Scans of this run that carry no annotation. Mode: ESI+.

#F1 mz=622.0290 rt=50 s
622.0290|100
540.0070|13
510.5194|15
486.9498|18
477.0079|19
475.9950|17
424.9398|14
410.8746|17
393.9768|14
391.9674|16
369.1308|15
352.9252|13
351.9569|16
312.9997|16
310.0051|21
301.0523|27
292.9427|13
287.9502|22
287.1397|16
266.9271|13
250.9036|12
248.9203|26
247.0919|20
245.9318|20
245.0800|20
229.9208|18
228.9224|13
175.1445|21

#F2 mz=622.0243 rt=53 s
622.0240|100
567.8920|19
558.0154|12
505.0493|11
500.7487|13
455.9814|12
455.9466|15
452.9621|14
417.0254|13
393.9770|17
373.0824|19
349.9611|17
339.0976|13
334.9276|12
331.9503|24
331.1321|12
309.9421|11
306.1672|13
291.9041|14
281.1111|12
254.9195|12
246.9230|11
228.9693|12
227.9443|18
225.9732|14
219.1255|13
182.9733|18
171.0338|13

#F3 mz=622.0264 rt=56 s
622.0226|100
558.0253|12
539.9891|10
522.9725|11
512.0545|13
484.0752|11
478.9885|9
457.9723|13
395.9672|13
393.9646|10
391.9513|10
352.9474|16
332.9460|11
329.9622|12
326.9485|9
313.9091|11
311.9574|7
289.9506|12
288.9443|18
285.9427|9
280.9538|15
266.9756|16
254.9224|15
248.9169|7
247.9971|14
245.9379|15
244.9270|12
233.0019|16

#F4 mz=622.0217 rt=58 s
622.0246|100
609.6983|15
603.1807|30
525.1606|23
523.5053|23
517.9702|18
486.8218|14
477.9832|15
476.9899|25
456.7967|15
413.9778|23
389.9587|29
353.9469|18
334.9220|14
333.9678|27
331.9293|22
318.1040|18
289.9403|14
288.9341|34
287.9566|24
269.9350|17
267.9375|17
266.9311|25
258.8739|22
247.9281|24
246.9223|21
243.9400|40
217.9652|23

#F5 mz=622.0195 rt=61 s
558.0064|42
540.0130|65
477.9730|77
475.9862|38
455.9846|71
453.4875|48
412.2239|42
395.9794|46
394.0005|44
334.9260|40
331.9516|54
329.9635|63
327.9578|35
311.9422|50
303.9062|50
293.0858|31
291.9322|50
287.9464|40
274.9348|42
269.9270|40
247.9315|46
246.9197|48
245.9443|50
229.9329|54
226.9470|69
212.9116|69
199.0965|100
179.0481|56

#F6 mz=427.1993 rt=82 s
425.2142|7
409.1602|7
406.2289|9
394.1699|7
379.1413|5
377.1315|7
369.2067|11
357.1273|8
342.1843|8
316.1321|9
313.0520|7
279.0243|10
267.1577|9
265.0688|7
265.0364|8
259.2360|12
237.8724|5
226.0971|27
225.1383|10
225.0971|100
223.0753|6
211.9332|7
181.1029|11
152.0752|9
151.0725|7
150.0632|10
114.0874|11
85.0443|13

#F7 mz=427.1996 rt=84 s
381.0792|9
365.2535|10
332.8045|12
267.1566|8
267.1222|7
267.0994|7
266.1434|14
242.0682|9
229.1122|8
226.1000|44
226.0748|13
225.0942|100
225.0563|20
213.0743|8
197.0896|12
183.0998|10
152.0754|13
148.0576|12
131.1566|3

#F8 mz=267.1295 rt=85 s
267.1295|100
251.2002|17
251.0865|14
251.0140|16
249.0871|48
244.0242|14
235.8407|4
228.9103|10
173.1026|21
119.9989|25

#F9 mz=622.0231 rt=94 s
622.0306|100
563.2745|13
541.9977|12
536.8360|20
475.9886|11
455.9340|13
415.9770|11
393.9690|12
391.9638|15
384.0126|16
380.0229|12
372.9556|20
367.1098|11
356.0488|12
351.9764|16
329.9575|12
292.9293|15
291.9383|16
290.9322|15
288.9618|11
287.9471|15
285.9561|15
274.0937|13
272.9344|11
254.9355|11
248.9267|16
223.9362|11
197.9239|14

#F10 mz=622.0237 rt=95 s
620.2480|66
612.8110|61
575.5488|44
541.0012|56
540.0798|71
540.0197|56
538.0038|63
519.9990|61
507.9446|41
503.1580|73
478.0223|41
393.9651|61
350.9528|37
333.9647|93
312.9470|56
290.9420|73
290.9047|71
267.9400|46
265.9390|20
249.9363|29
246.9198|51
245.9413|100
233.0782|44
231.9425|44
228.9135|59
225.9223|41
212.9205|54
206.9764|49

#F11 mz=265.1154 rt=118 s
265.1144|100
249.1243|7
249.0803|20
247.1229|17
235.0766|8
231.0725|30
206.0975|22
205.1294|17
205.0776|21
159.0796|20
143.1030|25
120.0734|23

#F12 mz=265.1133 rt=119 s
265.1166|100
249.1463|6
249.0709|24
247.0729|20
231.0514|19
224.0968|12
222.9297|8
222.0682|15
205.0838|17
196.9861|11
189.0295|8
125.0577|16
121.0812|29
120.8315|14
120.0793|20
116.9513|15

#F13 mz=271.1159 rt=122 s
271.1168|100
254.0933|15
253.1166|10
240.0493|20
235.1318|16
232.0971|13
229.1002|18
228.1189|38
226.0976|16
224.0940|24
217.8626|12
212.0797|23
212.0466|19
211.0878|18
209.0702|12
209.0097|14
207.1425|16
195.0596|12
193.1203|16
184.0740|16
169.0575|16
158.0591|16
155.1459|19
152.1418|18
144.1055|20
103.0480|18
102.0558|15
95.0719|22

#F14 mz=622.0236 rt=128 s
622.0302|100
540.9822|18
540.0052|25
535.6916|26
477.9894|16
466.0369|18
458.9831|18
457.9810|16
453.9922|19
434.2058|19
433.9776|16
393.9727|16
349.9682|20
344.0660|24
332.0202|16
315.1453|24
309.9453|17
291.9413|16
274.9314|17
271.9380|24
268.9839|19
268.9174|19
250.0683|18
247.0917|17
228.9042|17
210.9170|16
182.0799|17
110.0735|19

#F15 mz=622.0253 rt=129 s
622.0294|100
619.3206|13
558.0223|46
476.0012|23
460.1788|16
457.0229|15
435.2025|12
425.9668|12
395.2586|16
373.1554|14
351.9599|23
336.9117|13
332.9573|16
331.9660|11
320.0289|14
309.0066|17
299.1342|15
289.9441|13
278.1605|16
270.0041|11
269.9779|15
267.9334|16
248.9109|14
246.9262|15
240.9418|16
228.9123|14
227.9352|16
137.0252|13

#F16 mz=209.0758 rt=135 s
179.0691|89
175.0941|69
166.1208|56
149.0574|67
134.0113|17
120.0817|75
105.0344|100

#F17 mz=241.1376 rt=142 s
241.1406|100
238.9152|16
225.1134|27
223.1024|17
216.9817|18
209.0414|23
207.1339|18
207.1053|22
206.1149|17
197.1268|73
196.0957|28
188.9777|20
140.1479|13
132.1013|28
121.1032|27
121.0659|24
91.0551|23
86.0963|20
84.0465|31

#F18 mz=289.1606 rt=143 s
289.1594|100
287.1939|18
255.1167|17
254.1094|14
245.1269|11
227.1422|6
225.0551|26
225.0043|14
189.0654|22
187.0608|23
168.0880|15
165.0551|18
143.1032|19
135.1158|20
132.0225|22
130.0461|15
115.0639|26
113.0562|16
95.0506|13

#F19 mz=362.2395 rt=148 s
362.2397|100
360.2163|7
344.1249|4
342.2102|6
329.0583|4
326.1675|5
326.0919|5
325.0642|3
310.1730|6
309.1777|5
307.1536|3
304.0760|8
269.0784|5
257.1337|3
247.0884|5
239.1673|6
237.0838|4
225.0965|4
199.0633|7
173.0134|7
171.1039|5
159.1047|4
158.0940|4
139.0724|4
84.9581|5

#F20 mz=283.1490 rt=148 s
283.1514|100
281.0406|13
265.1889|10
265.1439|22
265.0892|13
265.0397|13
264.2298|8
263.8997|11
257.1337|13
255.1831|8
249.1525|11
241.1116|8
241.0250|4
240.1539|10
235.0918|10
227.0398|8
220.1020|11
211.0904|8
209.1218|6
191.1133|9
173.1024|6
135.1202|12
99.0425|8

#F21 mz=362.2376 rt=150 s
362.2397|100
346.1523|14
343.0654|21
335.1990|8
327.1176|8
315.1273|16
315.0814|13
314.1136|18
310.1449|30
295.0627|14
289.9640|12
257.9294|15
247.0915|15
241.0899|14
239.0934|23
230.0655|13
227.0518|15
219.0102|22
211.0701|15
209.0238|13
201.0286|15
191.0280|16
181.0384|24
176.0758|18
167.0385|15
163.0729|14
156.0872|7
123.1033|16

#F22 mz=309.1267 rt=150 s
309.1274|100
304.0656|19
298.0842|26
297.1051|15
292.1554|19
291.1487|32
275.1722|19
274.0832|35
267.0471|29
264.1553|27
250.1436|15
249.0456|15
241.1486|19
228.1032|23
208.0748|17
191.0775|15
189.0431|19
178.1191|16
175.0652|15
169.1039|19
167.0745|18
139.0512|22
131.9742|19
125.0576|17
123.0812|24
109.1019|23
101.0583|31
97.0312|19

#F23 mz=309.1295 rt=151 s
309.1318|100
307.1295|28
298.0845|30
293.1608|18
274.0769|23
263.0175|15
245.1329|21
237.0932|16
229.0158|16
222.0239|16
207.1339|15
184.0712|13
182.0612|8
147.0706|11
107.0896|29

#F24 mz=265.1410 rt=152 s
265.1390|100
249.1050|25
248.9958|30
247.1921|42
247.1293|30
246.1854|85
213.1094|37
211.1631|25
202.9677|37
202.1307|35
201.1335|58
199.1135|32
198.1255|40
195.1070|28
193.0830|42
191.0999|29
191.0751|32
189.0955|38
185.1314|44
169.0627|39
163.1088|30
159.1200|30
155.1211|29
153.1013|27
149.0626|43
132.0935|40
123.0637|30
116.9880|39

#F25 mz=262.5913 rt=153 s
251.0969|98
246.1800|30
245.9007|34
245.0894|66
244.9585|48
228.1668|56
227.1287|40
214.0553|46
210.1775|42
206.0663|58
200.9950|54
199.1247|40
193.0844|54
191.1054|50
185.0128|50
177.0022|58
158.9995|60
153.0915|50
150.0538|64
133.0657|54
131.0792|84
113.0616|68
107.0484|100

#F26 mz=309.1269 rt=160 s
307.2161|82
307.0869|77
301.1622|58
293.1440|82
293.0101|100
292.1551|77
292.1109|58
291.1926|60
272.1215|73
268.1544|68
265.1466|73
265.0459|68
251.1144|82
247.1038|65
243.0882|70
235.0915|77
234.0799|62
231.0601|65
208.9948|58
193.1530|62
175.0940|90
169.1218|90
165.0931|62
149.1011|55
133.0975|80
103.0518|75
99.0562|73
98.9730|62

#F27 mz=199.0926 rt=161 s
199.0940|100
167.1028|14
155.0117|13
132.0978|16
114.0577|15
95.0446|16

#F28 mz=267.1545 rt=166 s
267.1530|100
250.1188|21
250.0936|16
249.1446|24
249.1112|22
237.1179|16
237.0841|17
230.9154|18
217.0932|12
211.1023|10
209.1192|11
208.0636|12
205.1240|16
204.0757|12
193.0788|15
190.0634|19
189.1283|16
171.1275|22
169.1119|10
161.0905|6
159.1150|14
147.1117|14
131.9722|10
125.0956|14
85.0647|14

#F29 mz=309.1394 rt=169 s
309.1422|100
305.2865|7
293.2124|14
293.1646|23
293.1197|13
291.1270|19
280.0339|20
274.1235|14
274.0971|10
274.0213|15
264.8264|5
249.1406|13
249.1050|23
247.0327|17
243.0177|11
241.1042|10
228.2723|21
193.1178|16
192.0676|11
177.0739|12
175.0867|11
173.0583|9
139.0487|18
99.0665|13

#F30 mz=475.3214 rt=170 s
475.3248|100
438.2161|17
381.1848|14
363.1639|28
343.0811|19
319.1463|15
315.0999|14
312.0671|13
297.1532|25
295.1559|16
289.1210|27
280.1572|17
279.1327|29
257.0576|16
251.0996|17
249.1594|20
239.1002|15
230.0782|15
225.0911|15
219.1139|18
212.1049|16
210.0679|16
181.1141|16
176.1053|14
167.1084|20
163.0987|18
126.0912|20
123.1147|13

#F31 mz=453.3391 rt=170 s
453.3412|100
451.2352|23
436.3297|22
436.2132|30
435.3436|22
419.2247|23
404.1815|21
393.2029|22
382.1808|21
343.0847|23
325.0943|74
320.1504|34
305.0916|24
292.0983|30
277.0659|23
268.1522|26
267.0999|27
241.1096|22
239.1341|23
231.0640|22
225.1329|23
219.1286|23
217.0377|22
210.1690|22
209.1626|23
182.0560|31
181.0494|77
175.0867|22

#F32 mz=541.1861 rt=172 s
529.0107|19
453.9201|16
385.1760|18
381.2036|16
361.1432|18
355.1809|16
333.0116|20
331.1499|22
329.1561|17
325.1729|20
323.1507|16
313.1335|16
289.0978|16
283.1530|56
279.1477|17
270.0628|18
261.1058|18
251.1181|16
238.0908|16
204.0670|16
199.1077|16
199.0346|17
182.0907|22
182.0584|19
181.0501|100
162.0625|22
127.0364|20
123.0460|22

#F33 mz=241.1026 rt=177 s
241.1041|100
239.1305|22
225.1430|17
223.1773|28
223.1290|29
216.0994|17
207.1337|18
205.1893|12
168.0774|22
159.0822|11
158.1066|16
147.0826|26
142.0971|20
139.1124|25
127.0700|13
121.0636|18

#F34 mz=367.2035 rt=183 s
367.2072|61
349.2163|16
344.1068|27
332.1329|23
325.1652|18
306.1636|26
305.1855|18
291.1661|16
288.1327|20
285.0412|20
251.1024|21
246.9917|15
237.0810|16
236.1404|100
219.1313|15
218.1300|49
207.1483|20
189.1228|20
184.0686|28
181.1273|17
179.0694|21
170.0559|19
167.1005|22
161.0804|16
140.0701|24
121.0988|21
120.0884|15
112.0400|19

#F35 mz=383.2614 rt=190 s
383.2620|100
381.2852|23
381.2293|47
365.1925|35
364.1847|22
329.1741|21
278.1736|23
268.0861|27
267.1807|30
255.0496|21
250.1677|20
249.1599|20
237.1299|21
209.1132|25
205.1238|24
205.0867|25
175.1154|25
173.1162|27
157.0841|30
135.1017|34
134.0875|33
133.0851|24
133.0656|23
117.0913|21
115.0760|52
114.0662|20
113.0603|39
99.0841|36

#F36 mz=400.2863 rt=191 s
384.2613|24
383.2631|100
383.1512|24
381.2462|19
346.2192|23
345.1935|23
341.1944|20
339.1270|19
301.1039|17
294.0766|20
289.2119|22
262.0752|21
257.1913|18
257.1019|21
249.1723|21
237.1544|18
230.0354|18
218.0947|21
211.1050|22
192.1307|21
191.1230|23
185.0722|26
184.0982|21
177.0868|17
173.1176|21
117.0956|24
115.0744|25
113.0603|19

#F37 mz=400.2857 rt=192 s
398.1548|25
384.3163|15
384.2637|43
383.2617|100
365.2608|18
358.1631|16
356.1383|16
347.1349|14
342.0887|23
307.2199|19
251.1684|25
249.1637|22
230.1562|16
216.0203|19
205.0895|18
203.0384|18
192.1306|30
191.1283|20
175.1284|25
174.1232|27
173.1146|26
167.0694|27
137.0297|23
133.1115|38
133.0858|46
117.0482|27
85.0646|25
75.0468|19

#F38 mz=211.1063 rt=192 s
205.0381|36
201.0230|49
195.1039|45
175.1153|57
162.9661|55
153.0740|100
152.1465|40
137.0997|58
133.1023|42
133.0632|47
116.9943|42
115.0723|45
98.9850|49

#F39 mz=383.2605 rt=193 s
383.2643|100
381.2537|20
381.2111|19
381.1575|20
365.2302|23
325.2257|23
323.1783|18
323.1496|25
273.1871|18
267.2163|18
249.1676|36
226.0775|18
222.0443|19
221.1563|18
196.0228|17
191.1573|17
191.1321|17
183.1104|21
173.1195|25
155.0068|17
151.0382|18
134.0758|22
133.0882|22
115.0786|23
113.0605|25
106.0389|23
98.0678|19
75.0468|18

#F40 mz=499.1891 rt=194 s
499.1920|100
497.2624|10
497.2206|8
493.1745|12
485.2022|9
479.2581|10
471.1800|11
463.2810|11
453.2585|12
439.0955|12
356.2025|12
317.0751|12
316.1714|9
307.0666|9
303.1359|10
301.0971|9
300.1614|11
287.1194|10
243.0794|8
228.0072|11
205.0411|14
186.9872|10
181.0479|10
179.0720|10
151.0384|15
135.0439|11
133.0610|10
86.0944|12

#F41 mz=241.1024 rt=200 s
241.1021|100
229.0791|18
226.1378|15
225.1476|22
224.0612|18
223.1351|16
220.0993|25
212.1220|28
208.0866|37
197.1652|17
195.1347|11
183.1457|18
182.1499|16
179.2054|5
177.1267|19
162.1006|18
161.1132|9
153.0914|12
149.0941|23

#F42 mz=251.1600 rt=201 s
251.1605|100
241.0345|14
233.1480|9
233.1176|10
216.0380|11
207.1195|7
179.1067|9
119.0845|12
95.0874|15

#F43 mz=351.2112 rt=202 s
351.2137|100
349.2001|10
349.1641|14
335.1483|9
334.2484|7
334.1902|7
333.2006|11
317.2063|6
317.0964|13
315.1737|9
315.1100|7
293.1744|6
282.0968|6
262.1043|9
251.1623|9
251.1227|9
238.0632|10
237.1116|9
235.0920|5
233.1084|7
227.0400|7
207.1310|7
197.0421|11
187.1097|9
181.0468|7
142.0236|13

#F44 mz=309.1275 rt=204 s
309.1256|96
307.1339|20
301.1281|21
296.0934|27
293.1844|21
292.1351|23
275.1625|24
273.1149|29
247.0196|25
245.1020|25
244.1983|22
235.1682|21
229.1633|22
219.0338|32
218.0205|47
216.1140|22
202.0832|32
201.0767|27
187.1478|21
173.0492|27
170.0401|23
165.1266|27
157.0766|30
156.0764|100
156.0083|24
108.0431|50
98.1053|31
93.0755|38

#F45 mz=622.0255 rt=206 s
622.0289|100
605.3113|30
582.2378|23
538.2211|23
503.3043|35
497.1234|19
465.2854|25
460.6876|19
375.9730|22
365.2158|18
361.1209|25
341.1949|25
337.1197|21
333.0738|25
332.9938|22
323.1754|20
323.1217|21
315.1563|21
309.1748|21
303.1293|18
303.0981|22
291.9314|21
286.9375|28
254.9323|18
243.9342|22
186.9601|29
165.0859|21
131.0519|20

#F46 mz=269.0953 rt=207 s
269.0991|100
226.1050|14
209.1135|6
195.1126|11
193.1260|10
183.1862|10
183.1000|10
165.0910|13
165.0680|11
163.1266|10
158.0993|7
139.1126|11

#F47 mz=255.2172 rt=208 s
252.0089|11
235.0158|16
219.1372|51
212.9495|51
209.0846|40
201.0599|60
197.1093|64
169.0795|42
157.0990|62
149.0966|31
149.0601|44
134.0597|42
123.1131|64
98.0975|100

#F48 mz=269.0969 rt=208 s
269.0977|100
267.1581|18
264.1039|11
250.1188|14
242.9181|8
240.1573|8
224.9863|9
221.0695|9
202.9365|8
197.0142|8
181.1246|10
180.0194|10
173.1341|10
151.0213|11
99.9862|11

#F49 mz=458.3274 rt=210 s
458.3262|12
443.3087|15
442.3023|16
442.2055|15
441.3044|100
421.2202|13
383.2645|16
336.1625|14
316.1430|16
305.0528|14
303.1150|11
260.0545|16
249.1641|17
234.1372|18
233.1114|15
233.0758|28
214.1162|12
209.1420|11
205.0182|16
191.1274|15
189.1090|14
183.1024|11
173.1155|13
145.0608|13
133.0846|33
117.0935|13
115.0659|12
99.0465|20

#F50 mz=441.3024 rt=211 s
441.3008|39
439.2661|23
403.6927|28
386.2556|22
370.9849|25
325.2693|28
315.1419|22
308.2229|23
307.2065|31
265.0627|31
259.1081|32
250.1692|37
249.1693|100
249.1277|25
237.1270|25
229.0882|30
222.1634|24
210.1167|21
201.0797|26
195.1180|29
191.1273|58
183.1265|25
174.1129|26
173.1194|53
133.0837|24
117.0904|35
115.0763|24
75.0797|26

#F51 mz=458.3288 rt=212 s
442.3117|100
441.4272|24
441.3036|96
419.1712|24
414.2644|24
401.2636|24
373.2284|23
366.2820|24
365.2493|23
356.2101|23
343.1618|23
310.0191|26
298.1499|25
260.2088|29
233.0714|26
231.1606|54
202.9932|25
192.9792|23
192.0784|24
191.1261|35
179.1174|24
173.1161|56
153.0890|24
141.0901|25
133.0840|24
125.0555|25
99.0703|22
99.0446|24

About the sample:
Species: Homo sapiens
MS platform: maXis
Preparation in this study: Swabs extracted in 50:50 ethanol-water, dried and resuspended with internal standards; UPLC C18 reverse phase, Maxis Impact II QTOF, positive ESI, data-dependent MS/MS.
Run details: material: skin swab, lower back; clinical group: healthy; time: Week 3; method: reverse phase C18, positive ESI, Maxis Impact II
Data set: Lululemon clothes study
Repository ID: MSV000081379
